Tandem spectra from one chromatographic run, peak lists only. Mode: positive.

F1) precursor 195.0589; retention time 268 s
# major (15-100%)
138.029 195.059 110.028
# minor (0-15%)
123.002 139.032 83.011 108.997

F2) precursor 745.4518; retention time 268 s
# major (15-100%)
745.452
# minor (0-15%)
338.252 483.275 412.234 545.361 636.357 688.425 394.221 95.999 534.323 86.048 743.427 484.279 421.235 313.161 743.355 478.285 195.059 689.429 185.100 477.292 742.400 120.041 670.409 229.132 743.251 211.119 228.146

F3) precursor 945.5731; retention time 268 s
# major (15-100%)
945.574
# minor (0-15%)
832.489 680.406 591.357 833.491 492.285 309.165 393.242 681.409 590.354 510.297 491.281 409.244 440.305 609.372 679.398 320.144 943.523 493.287

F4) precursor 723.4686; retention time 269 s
# major (15-100%)
325.198 438.289 173.061 86.048 439.296 326.201
# minor (0-15%)
412.238 394.223 297.198 483.275 551.376 295.148 286.157 313.158 249.141 87.052 552.383 721.360 338.253 410.291 174.065 395.231 413.232 195.056

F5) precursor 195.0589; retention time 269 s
# major (15-100%)
138.029 195.059 110.028
# minor (0-15%)
123.002 139.032 83.011

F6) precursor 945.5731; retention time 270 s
# major (15-100%)
945.573
# minor (0-15%)
832.488 591.357 492.281 833.492 590.354 309.164 491.283 630.421 681.415 680.413 602.428 393.241 86.048 517.339 609.373 942.536 310.166 320.147 408.239 440.310 673.357 943.516 510.296 943.568 633.403 495.348 509.295

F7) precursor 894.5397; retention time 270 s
# major (15-100%)
894.542
# minor (0-15%)
747.463 892.518 465.339 352.246 320.145 748.468 327.215 239.151 328.217 483.278 440.304 584.337 441.307 321.147 578.424 891.501 136.038 433.231 195.056 412.233 749.472 891.439 86.048 442.311 337.220 581.299 159.063

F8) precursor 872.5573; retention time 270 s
# major (15-100%)
327.213 440.305 320.145 553.395 441.307 328.216 86.048
# minor (0-15%)
321.148 214.118 554.396 325.197 433.236 155.047 438.287 299.213 869.523 412.306 869.460 319.162

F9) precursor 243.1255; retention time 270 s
# major (15-100%)
243.126 187.057 118.023 116.945 98.929 144.046 186.049 159.057 91.006
# minor (0-15%)
199.060 134.959 241.078 213.076 115.014 188.058 132.044 212.075 172.081 103.009 142.028 147.051 145.044 119.027 117.018 130.027 171.060 158.055 184.048

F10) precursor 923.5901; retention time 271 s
# major (15-100%)
590.353 491.282 679.407 408.241 309.164 509.293 665.427 608.363 576.374 591.360 680.409 492.286 394.260 281.167 295.186 477.300 495.316
# minor (0-15%)
778.517 594.383 409.243 792.498 380.242 510.295 609.372 272.142 196.068 310.167 320.144

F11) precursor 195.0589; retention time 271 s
# major (15-100%)
138.029 195.059 110.028
# minor (0-15%)
123.002 139.031 83.011 108.997

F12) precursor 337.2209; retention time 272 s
# major (15-100%)
337.222
# minor (0-15%)
150.093 180.069 309.203 80.985 335.208 95.997 98.930 137.021 193.104 335.132 278.097 279.108 200.078 264.120 240.082 259.099 131.047 95.003 151.040 180.111 266.127 197.062 237.066 308.072 280.074 135.005 174.067

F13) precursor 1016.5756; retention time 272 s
# major (15-100%)
1016.576
# minor (0-15%)
483.277 484.279 597.368 412.237 406.227 491.282 596.365 945.536 513.307 505.299 590.352 687.412 1014.594 485.286 598.372 588.339 776.464 413.235 679.399 705.419 1013.611 309.165 946.540 584.344 394.223 591.360 710.456

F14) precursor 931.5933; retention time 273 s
# major (15-100%)
931.593
# minor (0-15%)
929.575 818.507 666.427 577.377 819.508 377.172 320.145 928.564 424.312 295.182 394.262 182.087 478.307 477.302 578.378 395.264 537.402 311.220 800.496 667.429 887.561 595.386

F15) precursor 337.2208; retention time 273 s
# major (15-100%)
337.221
# minor (0-15%)
80.984 152.110 335.160 228.110 279.117 161.025 335.128 293.107 123.004 253.071 194.086 187.046 95.001 309.206 278.128 318.144 335.222 263.190 320.105 252.076 265.115 255.077 195.055 225.080 204.085 259.095 200.078

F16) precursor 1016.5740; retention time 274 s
# major (15-100%)
1016.576
# minor (0-15%)
491.283 679.409 483.275 590.354 1014.605 460.235 484.278 412.236 687.415 665.423 576.373 320.143 1013.590 513.310 596.371 661.394 309.165 584.351 591.358 408.241 774.472 282.163 573.329 945.516 477.300 387.233 406.222

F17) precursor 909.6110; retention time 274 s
# major (15-100%)
576.375 295.184 665.424 477.302 394.259 495.312 182.087 594.385 577.378 666.429 311.216 478.305 377.172 424.308 496.315
# minor (0-15%)
778.511 395.263 296.187 595.390 366.265 272.139 779.516 371.216 183.090 667.433 154.088 578.381 385.234

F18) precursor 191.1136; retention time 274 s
# major (15-100%)
138.029 110.028 123.001 105.025 161.062
# minor (0-15%)
121.025 146.030 83.009 147.034 158.075 162.059 107.041 173.099 135.043 147.053 143.049 160.039 93.024 145.040 148.038 79.004 136.042 91.006 119.043 108.001 129.029 133.026 115.013

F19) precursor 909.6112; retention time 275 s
# major (15-100%)
576.375 665.425 295.184 477.301 394.260 495.313 182.087 594.386 577.378 666.430 478.305 778.513 395.263
# minor (0-15%)
496.316 296.187 366.264 595.388 154.088 272.140 267.187 667.432 371.219 311.217 779.518 201.096 578.381 183.089 385.235

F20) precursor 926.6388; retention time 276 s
# major (15-100%)
665.426 576.374 377.171 477.302 295.184 394.260 495.313 666.428 438.289 594.386 778.514 325.196 577.378 182.087
# minor (0-15%)
779.517 818.508 595.389 478.304 551.377 496.316 395.263 378.173 439.294 667.432 155.047 296.187 366.262 516.335

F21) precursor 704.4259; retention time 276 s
# major (15-100%)
394.224 295.147 136.037 465.265 389.196
# minor (0-15%)
460.237 245.164 157.099 337.222 86.048 72.029 395.227 183.081 702.393 390.203 195.059 461.244 701.360 296.146 361.199 184.104 185.099 254.130 70.014 437.184 171.080 578.350 701.431

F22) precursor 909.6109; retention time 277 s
# major (15-100%)
576.374 295.184 477.302 665.426 394.260 495.314 182.087 594.385 577.378 666.429 478.305 778.515 296.187
# minor (0-15%)
496.315 395.263 366.264 595.390 272.141 371.216 154.088 667.430 779.518 385.234 267.188 578.378 451.285 201.095 183.089

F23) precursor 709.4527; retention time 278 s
# major (15-100%)
394.223 295.148 465.264 395.228
# minor (0-15%)
72.029 296.152 466.269 157.099 245.165 185.098 366.227 183.084 86.048 396.231 254.131 171.082 195.058 184.101 297.152

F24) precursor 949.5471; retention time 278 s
# major (15-100%)
949.548
# minor (0-15%)
947.569 320.144 377.171 403.261 516.348 519.349 378.174 946.566 903.529 438.289 406.260 325.196 290.167 632.440 909.548 86.048 904.538 439.294 517.351 945.558 408.237 424.308 293.170 910.558 155.048 537.402 629.440

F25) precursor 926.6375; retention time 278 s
# major (15-100%)
377.171 438.289 325.197 665.425 576.376 477.302 394.260 295.184 378.174 551.380 495.313 439.293
# minor (0-15%)
594.387 778.514 666.428 577.379 182.087 155.047 490.261 223.082 302.132 86.048 326.199 818.504 478.303 552.382 595.390 395.263

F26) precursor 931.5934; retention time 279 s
# major (15-100%)
931.594
# minor (0-15%)
377.170 325.197 438.289 378.173 439.292 818.507 326.201 86.048 155.047 928.564 552.381 551.379 223.082 819.508 577.378 302.133 666.429 927.566 929.568 295.184 490.258 478.307 297.200 379.176 496.314 477.300 394.260

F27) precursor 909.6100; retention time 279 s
# major (15-100%)
576.374 295.184 477.302 665.425 394.260 182.087 495.313 594.386 577.378 666.427 478.304 296.187 395.263
# minor (0-15%)
778.515 496.317 366.264 595.391 154.088 272.142 371.217 667.432 578.383 779.514 183.090 267.186 201.095 385.233 491.285

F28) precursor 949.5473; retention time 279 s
# major (15-100%)
949.547
# minor (0-15%)
947.570 320.144 403.261 378.175 377.170 516.350 438.289 903.532 909.550 325.200 439.290 517.335 424.309 406.262 519.351 293.166 311.214 399.153 290.170 904.531 632.437 425.310 321.148 86.048 326.196 946.564 892.503

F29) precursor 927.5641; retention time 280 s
# major (15-100%)
377.170 438.288 325.197 665.427 576.375 927.563 477.302 378.173 295.184 394.261 551.379 495.314
# minor (0-15%)
439.290 666.429 594.387 86.048 155.047 577.377 182.087 778.512 490.262 223.083 302.133 326.199 818.506 478.306 267.187 779.518

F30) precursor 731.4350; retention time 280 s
# major (15-100%)
731.436 618.346
# minor (0-15%)
619.358 195.061 336.236 505.260 86.049 728.376 572.349 319.148 729.469 184.042 437.263 729.383 620.359 136.037 279.150 182.088 373.196 407.224 602.334 392.245 448.247 418.218 600.328 313.264 520.304 438.193

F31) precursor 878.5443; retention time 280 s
# major (15-100%)
878.545
# minor (0-15%)
731.471 732.478 311.217 320.146 425.313 424.309 876.526 312.222 426.313 86.048

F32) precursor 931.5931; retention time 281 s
# major (15-100%)
931.593
# minor (0-15%)
377.171 928.566 325.198 438.288 927.561 378.174 818.505 439.292 929.568 326.201 86.048 155.047 577.380 666.428 819.515 295.184 302.135 551.380 296.189 120.041 223.082 552.378 440.298 477.303 478.302 182.087 394.260

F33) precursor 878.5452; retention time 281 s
# major (15-100%)
878.545
# minor (0-15%)
731.473 876.519 732.475 320.145 425.314 311.214 424.306 312.219 321.153 875.534 538.403 86.047

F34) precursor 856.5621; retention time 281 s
# major (15-100%)
311.217 424.309 320.145 425.311 537.397 312.220
# minor (0-15%)
86.049 433.237 198.121 321.147 227.150 538.404 155.047 396.311 309.200 426.319 319.161

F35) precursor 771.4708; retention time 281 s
# major (15-100%)
320.145 339.214 321.148 155.047
# minor (0-15%)
86.048 223.083 452.305 340.220 70.012 433.235

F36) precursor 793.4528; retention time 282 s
# major (15-100%)
793.454 646.379
# minor (0-15%)
647.385 791.476 337.259 320.146 648.386 342.126 568.310 321.144 249.138 275.155 628.370

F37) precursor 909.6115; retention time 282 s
# major (15-100%)
576.376 477.303 665.426 295.185 394.260 182.087 495.313 594.386 666.430 577.376 591.369 478.303 491.280 492.285 366.262 309.165 395.263 892.526 778.511
# minor (0-15%)
496.319 595.391 281.167 320.144 296.186 196.068 325.197 590.359 86.048

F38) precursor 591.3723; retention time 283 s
# major (15-100%)
591.372 478.283 365.193 479.286
# minor (0-15%)
432.273 366.196 480.289 195.060 319.182 380.239 252.099

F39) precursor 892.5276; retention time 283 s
# major (15-100%)
892.527
# minor (0-15%)
745.451 746.455 320.145 477.302 295.184 325.196 438.289 439.293 321.150 747.459 182.087 350.231 461.305 86.048 326.200

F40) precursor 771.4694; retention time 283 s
# major (15-100%)
320.145 339.215 321.148 155.048 86.048
# minor (0-15%)
70.013 340.220 319.160 452.301 433.233 195.061 279.151 769.444 223.079 311.219

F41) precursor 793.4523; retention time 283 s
# major (15-100%)
793.455
# minor (0-15%)
646.380 337.260 791.473 647.384 320.145 195.059 86.049 275.159 338.263 295.185 790.470 648.395 791.375 790.407 477.301 277.173 790.345 378.227 282.161 316.208 136.036 182.086 247.157 325.199 184.042 454.734 321.153

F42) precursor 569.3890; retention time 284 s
# major (15-100%)
86.048 313.258 245.163 325.198 195.058
# minor (0-15%)
87.051 184.101 297.200 246.164 132.063 438.288 314.262 567.325 199.154 120.041 326.198 298.200 566.205 260.111 292.206 154.978 567.276 185.104 566.279 212.095 455.242 567.216 382.202

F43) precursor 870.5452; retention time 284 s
# major (15-100%)
438.289 320.145 325.197 439.292 551.378 86.048 321.148
# minor (0-15%)
326.201 155.047 319.161 297.200 433.237 552.381 410.292 440.295

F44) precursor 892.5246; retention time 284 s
# major (15-100%)
892.525
# minor (0-15%)
745.452 746.455 320.145 439.292 438.288 325.197 326.200 321.147 747.457

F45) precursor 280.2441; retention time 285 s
# major (15-100%)
95.039 81.020 109.058 133.062 93.024 83.036 91.007 121.060 107.041 79.005 147.082 105.026 119.044 123.077 161.098 67.001 69.017 97.020 97.056 245.203
# minor (0-15%)
184.043 111.037 124.961 149.097 137.095 263.219 135.079 163.115

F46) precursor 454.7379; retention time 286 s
# major (15-100%)
381.200 352.687 381.701 120.040 454.738 353.189
# minor (0-15%)
358.193 382.202 329.683 121.044 353.689 290.161 358.694 332.180 330.182 86.048 349.170 453.205 276.134 452.207 380.706 103.009

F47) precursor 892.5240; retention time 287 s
# major (15-100%)
892.524
# minor (0-15%)
745.450 746.456 320.144 325.199 439.291 352.247 321.148 438.287 461.304 465.336 591.371 295.184 747.459 319.161 235.121 326.198

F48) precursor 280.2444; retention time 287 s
# major (15-100%)
95.039 109.058 81.020 91.007 119.045 83.037 93.024 133.063 79.004 107.040 123.076 67.000 111.037 147.081 121.061 97.056 105.026 69.017 135.079 86.011 100.030 114.048
# minor (0-15%)
109.023 161.098 128.068 163.116 245.206 95.003

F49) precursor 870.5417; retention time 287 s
# major (15-100%)
438.288 320.145 325.197 86.048 551.379 439.292 321.148 326.200
# minor (0-15%)
155.047 433.236 297.199 319.160 552.380 410.292 440.295 223.082 70.013

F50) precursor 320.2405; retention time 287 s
# major (15-100%)
320.241 208.144 209.139
# minor (0-15%)
272.186 254.178 240.078 318.226 278.106 93.021 234.127 250.100 277.203 206.068 264.087 318.185 105.026 275.086 252.952 209.021 261.076 147.082 230.090 277.076 232.093 262.101 119.047 163.087 182.091

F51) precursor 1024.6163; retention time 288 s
# major (15-100%)
1024.617
# minor (0-15%)
576.372 1022.605 477.300 1021.558 665.424 911.526 295.184 670.399 778.513 520.331 1020.540 320.142 577.374 759.453 184.043 647.416 666.431 912.534 571.327 388.209 488.296 570.322 760.494 487.291 589.334 594.386 182.085

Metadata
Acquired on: impact HD
Sample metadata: run type: medium control; material: ground coffee culture extract; time: day 7; extract: 50% methanol in water
Data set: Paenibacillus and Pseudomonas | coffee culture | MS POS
